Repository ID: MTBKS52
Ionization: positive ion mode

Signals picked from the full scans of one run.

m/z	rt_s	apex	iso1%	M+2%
413.757	1073	1.8e1	-	-
312.810	1073	3.0e1	-	-
212.883	1073	2.5e1	-	-
362.812	1073	1.3e1	-	-
374.788	1074	1.4e1	-	-
133.929	1074	3.7e1	-	-
143.040	1075	1.3e1	-	-
212.879	1075	1.3e1	-	-
108.962	1075	1.2e1	-	-
476.722	1075	9.1e0	-	-
121.959	1075	7.1e0	-	-
443.748	1076	1.2e1	-	-
125.473	1076	8.1e0	-	-
155.988	1076	2.8e1	-	-
129.952	1076	2.2e1	-	-
151.956	1076	1.9e1	-	-
295.868	1076	1.8e1	-	-
145.932	1077	4.2e1	-	-
176.972	1077	2.3e1	-	-
131.972	1077	1.6e1	-	-
139.985	1077	4.9e1	-	-
146.977	1077	2.6e1	-	-
127.458	1077	1.4e1	-	-
558.686	1077	7.1e0	-	-
139.964	1078	5.2e1	-	-
304.886	1078	4.3e1	-	-
110.519	1078	3.0e1	-	-
451.788	1078	2.3e1	-	-
271.891	1078	2.2e1	-	-
375.783	1078	1.3e1	-	-
122.965	1078	1.1e1	-	-
103.958	1078	7.1e0	-	-
263.869	1078	3.6e1	-	-
512.826	1078	3.5e1	-	-
494.798	1078	3.4e1	44	-
260.873	1078	3.2e1	-	-
180.992	1078	1.9e1	-	-
185.914	1078	1.2e1	-	-
276.316	1078	6.1e0	-	-
195.995	1078	6.1e0	-	-
299.906	1079	3.8e1	-	-
361.804	1079	1.5e1	-	-
136.464	1079	1.3e1	-	-
140.960	1079	2.3e1	-	-
144.983	1080	3.1e1	-	-
109.020	1080	2.0e1	-	-
439.783	1080	6.1e0	-	-
512.813	1080	3.1e1	-	-
129.957	1080	2.3e1	-	-
238.373	1080	1.8e1	-	-
113.017	1080	9.1e0	-	-
464.714	1080	6.1e0	-	-
393.270	1080	5.8e0	-	-
127.454	1081	2.0e1	-	-
117.938	1081	3.0e1	-	-
156.971	1082	4.1e1	-	-
125.965	1082	1.7e1	-	-
185.917	1082	1.3e1	-	-
435.718	1082	9.1e0	-	-
100.013	1082	6.1e0	-	-
480.715	1082	2.3e1	-	-
242.896	1083	1.3e1	-	-
552.645	1083	9.1e0	-	-
256.889	1084	2.9e1	-	-
470.827	1084	7.1e0	-	-
144.988	1084	1.6e1	-	-
151.952	1084	8.1e0	-	-
147.970	1085	4.1e1	-	-
126.964	1085	1.9e1	-	-
155.991	1085	1.6e1	-	-
136.457	1085	1.2e1	-	-
185.921	1085	1.1e1	-	-
566.694	1085	7.1e0	-	-
149.952	1086	2.2e1	-	-
100.511	1086	1.9e1	-	-
451.798	1086	1.1e1	-	-
105.960	1086	7.9e0	-	-
112.015	1086	2.3e1	-	-
131.934	1086	1.6e1	-	-
109.020	1086	1.5e1	-	-
143.043	1086	8.1e0	-	-
156.974	1087	2.5e1	-	-
169.976	1087	2.2e1	-	-
310.840	1087	6.1e0	-	-
669.561	1087	6.1e0	-	-
318.785	1088	3.2e1	-	-
115.967	1088	4.6e1	-	-
112.957	1088	3.5e1	-	-
244.869	1088	3.2e1	-	-
248.865	1088	1.2e1	-	-
108.962	1089	1.1e1	-	-
105.956	1089	8.1e0	-	-
263.865	1090	4.6e1	-	-
139.023	1090	1.0e1	-	-
131.928	1090	9.1e0	-	-
100.508	1090	1.7e1	-	-
109.023	1090	8.9e0	-	-
330.790	1090	8.1e0	-	-
453.781	1091	3.1e1	-	-
272.895	1091	6.2e0	-	-
